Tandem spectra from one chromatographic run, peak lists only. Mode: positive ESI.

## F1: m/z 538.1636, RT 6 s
223.053 5
281.051 22
283.044 28
343.009 11
417.025 11
505.105 11
521.120 11
521.140 17
521.533 5
538.158 89
538.165 100
538.171 89

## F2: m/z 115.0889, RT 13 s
54.899 4
56.053 9
69.077 9
72.088 9
73.041 26
73.045 17
97.070 9
98.063 4
115.087 83
115.090 100

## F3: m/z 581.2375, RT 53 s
283.096 20
283.106 54
283.120 27
295.105 13
295.110 33
581.237 93
581.244 100

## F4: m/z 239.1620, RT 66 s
84.082 15
89.060 20
133.085 20
155.047 10
179.145 10
197.138 5
199.095 5
211.158 5
219.118 5
220.992 5
221.145 5
221.191 5
239.160 100
239.164 81

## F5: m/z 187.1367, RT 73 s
59.055 20
59.065 20
88.025 39
89.990 20
101.106 20
104.995 39
145.090 39
145.098 61
145.920 61
169.089 20
169.961 39
187.140 100

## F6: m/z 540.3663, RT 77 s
59.064 4
88.112 4
283.046 8
523.134 8
540.362 100
540.372 75

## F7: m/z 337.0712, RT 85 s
59.062 100
279.088 22
337.069 45

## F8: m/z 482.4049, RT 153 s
283.170 22
464.306 9
465.354 9
465.366 14
465.378 31
465.391 22
482.408 100

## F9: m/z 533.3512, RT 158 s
59.062 23
59.070 15
454.892 8
473.168 8
473.211 8
533.347 100
533.354 77

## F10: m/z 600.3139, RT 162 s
497.177 10
518.296 10
518.315 26
518.322 16
518.331 21
600.320 100

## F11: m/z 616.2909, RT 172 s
139.104 5
513.204 10
518.312 15
518.325 30
534.291 10
616.283 70
616.290 100

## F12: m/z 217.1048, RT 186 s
69.073 7
89.059 14
98.971 14
98.980 22
129.129 14
129.137 14
158.006 29
158.012 100
217.104 100

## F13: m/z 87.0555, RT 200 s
59.049 6
59.064 3
69.037 3
69.071 3
70.034 6
87.054 100
87.058 55

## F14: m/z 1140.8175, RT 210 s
431.830 7
1035.657 7
1036.649 7
1047.829 7
1048.332 7
1049.782 7
1068.876 7
1078.928 7
1101.544 14
1140.805 86
1140.824 100

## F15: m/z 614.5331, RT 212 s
281.247 82
281.255 35
299.265 29
317.263 76
317.273 100
317.281 53
597.512 41
614.527 59
614.537 76

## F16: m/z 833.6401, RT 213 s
356.063 4
377.091 4
712.095 4
728.205 4
730.120 4
740.992 4
750.468 4
759.505 4
771.577 4
771.738 4
831.048 9
833.628 100
833.640 59
833.653 54

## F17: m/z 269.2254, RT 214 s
69.073 8
107.087 8
119.086 8
133.101 8
157.098 8
187.143 12
201.160 8
213.169 4
214.154 4
214.164 8
251.205 8
269.223 100
269.226 65
269.228 42

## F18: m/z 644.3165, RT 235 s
546.339 13
546.356 27
644.309 100

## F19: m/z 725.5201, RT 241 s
665.101 9
716.998 9
725.520 100

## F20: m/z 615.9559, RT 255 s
571.815 8
572.194 8
607.440 12
607.928 8
615.949 100
615.956 88
615.963 76

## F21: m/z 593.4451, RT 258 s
584.913 7
584.923 10
585.429 7
593.439 66
593.452 100

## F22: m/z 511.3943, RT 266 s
59.067 3
104.105 3
449.161 3
449.826 3
451.040 3
453.342 3
511.396 100

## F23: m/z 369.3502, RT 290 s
59.059 4
369.350 100

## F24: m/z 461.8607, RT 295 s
429.085 25
429.106 30
445.100 35
445.106 40
445.115 100
445.124 70
445.130 55
453.341 15
461.858 45
461.865 40

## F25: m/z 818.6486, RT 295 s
428.412 5
496.332 5
694.979 5
712.913 5
715.076 5
725.995 5
730.796 10
756.785 5
757.329 5
818.646 100
818.654 100

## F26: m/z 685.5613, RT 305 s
221.086 3
668.526 7
685.554 100
685.565 89

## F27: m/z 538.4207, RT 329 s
281.044 9
283.046 18
505.118 14
521.127 14
521.143 22
538.414 100
538.420 96
538.427 96

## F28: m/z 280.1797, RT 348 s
149.023 75
149.037 10
150.025 100
150.029 79
205.080 16
206.085 50
206.091 38

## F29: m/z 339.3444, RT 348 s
59.058 6
59.063 11
322.316 11
339.340 94
339.345 100

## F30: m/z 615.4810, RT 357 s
89.067 10
606.926 20
607.462 20
615.473 100

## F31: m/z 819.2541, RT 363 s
59.062 8
757.001 4
757.627 4
819.242 75
819.250 100
819.259 71

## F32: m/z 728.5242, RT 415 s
184.067 12
711.567 12
728.517 99
728.525 100

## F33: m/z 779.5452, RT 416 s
184.069 6
757.331 7
779.537 100
779.553 77

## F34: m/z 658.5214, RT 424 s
60.066 5
497.369 22
497.385 39
497.391 28
497.397 17
658.519 100
658.530 50

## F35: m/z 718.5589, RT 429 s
184.065 4
546.536 4
578.923 4
586.391 4
630.896 8
718.561 100

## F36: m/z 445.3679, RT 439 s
59.062 12
185.115 12
289.284 12
307.298 12
427.351 12
445.365 100

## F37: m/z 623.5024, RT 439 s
59.062 5
623.493 100
623.500 76
623.511 85

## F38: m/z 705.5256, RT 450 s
184.073 8
660.815 8
705.523 100

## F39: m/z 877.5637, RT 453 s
600.493 43
600.500 51
600.510 51
600.520 31
600.527 31
860.509 35
860.525 55
860.538 43
860.558 35
877.552 100
877.564 64

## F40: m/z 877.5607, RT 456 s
599.496 19
600.490 45
600.504 65
600.510 45
600.521 34
860.526 52
860.555 37
877.557 100

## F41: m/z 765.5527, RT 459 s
184.067 5
723.543 11
765.542 89
765.554 100

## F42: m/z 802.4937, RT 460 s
740.489 10
740.523 15
802.486 70
802.498 100

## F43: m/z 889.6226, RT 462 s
831.534 32
831.551 28
831.567 79
831.575 56
831.587 32
831.595 56
831.620 19
889.611 100
889.628 62

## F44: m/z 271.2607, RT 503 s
55.060 5
71.088 5
253.211 9
271.263 100

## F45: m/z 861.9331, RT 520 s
804.580 100

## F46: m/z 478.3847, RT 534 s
88.110 38
88.112 53
88.115 53
88.118 31
88.124 23
88.950 8
101.104 8
162.136 8
201.122 8
207.152 8
297.114 8
478.383 84
478.389 100

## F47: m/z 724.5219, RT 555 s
266.280 4
360.259 13
364.257 4
366.272 4
441.261 4
484.288 4
583.490 8
724.519 100

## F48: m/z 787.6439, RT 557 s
729.551 22
729.566 44
729.578 69
729.589 100
729.604 58
729.612 61
787.636 59
787.656 42

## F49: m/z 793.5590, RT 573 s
780.532 13
780.548 17
780.555 22
780.563 15
793.549 48
793.561 100

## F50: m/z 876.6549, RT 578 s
818.559 16
818.571 20
818.580 100
818.588 48
818.596 88
818.608 72
818.620 44
818.640 28
876.645 97
876.657 85

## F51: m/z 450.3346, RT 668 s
58.890 5
59.060 11
59.066 11
59.071 11
59.076 5
60.061 5
60.066 5
88.114 5
167.044 5
182.161 5
309.164 5
363.199 5
450.330 83
450.339 100

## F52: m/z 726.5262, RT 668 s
59.066 4
88.117 4
363.288 8
390.273 4
390.284 8
392.302 4
486.286 8
585.513 8
726.532 100

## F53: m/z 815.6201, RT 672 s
757.586 45
757.598 46
757.610 64
757.617 95
757.629 42
757.645 26
815.617 100
815.629 82

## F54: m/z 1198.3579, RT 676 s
786.579 15
786.591 34
786.607 31
786.614 46
844.659 12
1198.347 92
1198.362 100

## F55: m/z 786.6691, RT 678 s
184.073 100

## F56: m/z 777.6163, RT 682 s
184.083 4
777.609 45
777.621 100

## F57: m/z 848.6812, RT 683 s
786.591 77
786.598 81
790.586 46
790.610 85
790.618 64
848.675 100
848.683 80

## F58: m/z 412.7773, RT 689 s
319.189 39
319.196 35
412.778 100

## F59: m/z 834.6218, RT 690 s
776.596 41
776.608 36
776.620 62
787.584 36
787.600 41
834.615 100
834.623 84

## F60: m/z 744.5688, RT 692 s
603.519 15
603.530 9
603.554 9
744.573 100

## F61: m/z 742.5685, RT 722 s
178.116 3
537.377 3
576.890 3
618.816 3
620.898 3
636.881 3
638.830 3
639.094 3
645.698 3
679.378 3
680.355 3
680.863 3
683.513 3
742.568 100

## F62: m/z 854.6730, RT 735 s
184.065 8
796.580 20
796.592 40
796.600 48
796.612 99
796.624 83
796.632 77
796.644 43
854.666 100
854.674 86

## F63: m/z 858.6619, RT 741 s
800.577 17
800.597 22
800.605 28
800.617 39
800.625 50
858.653 55
858.661 100
858.673 72

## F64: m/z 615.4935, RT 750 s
59.059 6
606.957 12
615.491 100

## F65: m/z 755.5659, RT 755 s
65.043 2
614.531 5
755.560 100
755.575 65

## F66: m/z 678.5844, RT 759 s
59.063 23
678.581 100
678.588 89

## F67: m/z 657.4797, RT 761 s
59.068 6
339.290 6
488.500 6
605.884 6
613.770 6
613.913 6
619.524 6
635.974 6
637.478 6
638.327 6
640.342 6
640.500 6
657.470 37
657.478 100

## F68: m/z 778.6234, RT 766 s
184.069 18
418.306 18
637.534 18
778.616 100
778.624 72

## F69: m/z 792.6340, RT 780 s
184.079 5
792.629 94
792.637 100
792.645 70

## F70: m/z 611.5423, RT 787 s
356.071 12
611.535 87
611.542 100

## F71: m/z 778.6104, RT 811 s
59.061 3
778.603 100
778.611 78

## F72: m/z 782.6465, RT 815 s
602.596 16
620.601 22
764.623 32
764.635 32
764.643 44
764.654 38
782.637 61
782.645 100
782.657 73

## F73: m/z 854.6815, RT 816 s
854.538 7
854.583 17
854.600 21
854.616 14
854.633 18
854.657 79
854.670 100
854.678 79
854.686 50
854.719 21
854.827 3
854.938 3
855.124 3

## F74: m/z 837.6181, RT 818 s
822.654 13
837.614 100
837.622 94

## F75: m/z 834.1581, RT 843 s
833.150 7
833.656 11
833.664 7
834.121 16
834.129 27
834.154 100
834.166 64
834.178 35
834.186 24
834.203 13
834.570 11
834.615 25
834.631 20
834.648 25

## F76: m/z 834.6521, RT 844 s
776.596 14
834.647 100
834.660 100

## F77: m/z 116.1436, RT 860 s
72.081 1
74.098 15
116.144 100

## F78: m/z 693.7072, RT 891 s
59.062 15
59.070 15
693.704 100

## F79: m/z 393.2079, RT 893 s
59.065 11
149.016 11
150.023 18
151.025 11
167.042 11
281.157 11
393.208 100

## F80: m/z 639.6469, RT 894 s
621.629 15
639.649 100

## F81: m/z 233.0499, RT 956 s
59.060 9
114.981 9
132.007 19
173.033 81
173.043 19
175.002 14
233.046 24
233.053 100

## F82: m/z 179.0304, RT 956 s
120.970 16
120.973 19
120.979 19
137.995 10
137.998 13
138.005 10
148.985 10
162.004 13
179.032 100

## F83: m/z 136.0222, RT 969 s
65.041 5
73.070 5
74.068 5
74.075 5
76.925 5
88.017 5
90.062 5
91.053 5
92.061 5
98.018 5
109.015 5
118.063 5
136.022 100
136.025 72

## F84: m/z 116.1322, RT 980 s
72.082 6
74.098 100
88.112 3

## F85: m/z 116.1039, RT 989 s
72.081 5
74.098 100

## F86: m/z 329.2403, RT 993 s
98.987 51
174.988 100
174.997 100
176.984 51
250.999 51
252.990 51
252.995 84
253.004 67

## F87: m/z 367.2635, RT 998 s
88.112 100
88.116 55
88.120 25
89.114 20
89.116 25
89.120 15
367.262 95

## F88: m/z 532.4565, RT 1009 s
329.201 15
329.207 25
329.212 44
515.382 15
515.392 48
515.405 93
515.411 96
515.418 100
532.451 33
532.461 29

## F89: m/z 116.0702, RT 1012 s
72.081 5
74.098 100

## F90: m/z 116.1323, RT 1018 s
72.082 5
74.099 100

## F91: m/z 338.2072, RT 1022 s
59.061 100
59.069 31
60.065 19

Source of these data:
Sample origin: Homo sapiens
Preparation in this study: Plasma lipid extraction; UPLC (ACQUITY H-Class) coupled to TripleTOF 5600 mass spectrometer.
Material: plasma
Title: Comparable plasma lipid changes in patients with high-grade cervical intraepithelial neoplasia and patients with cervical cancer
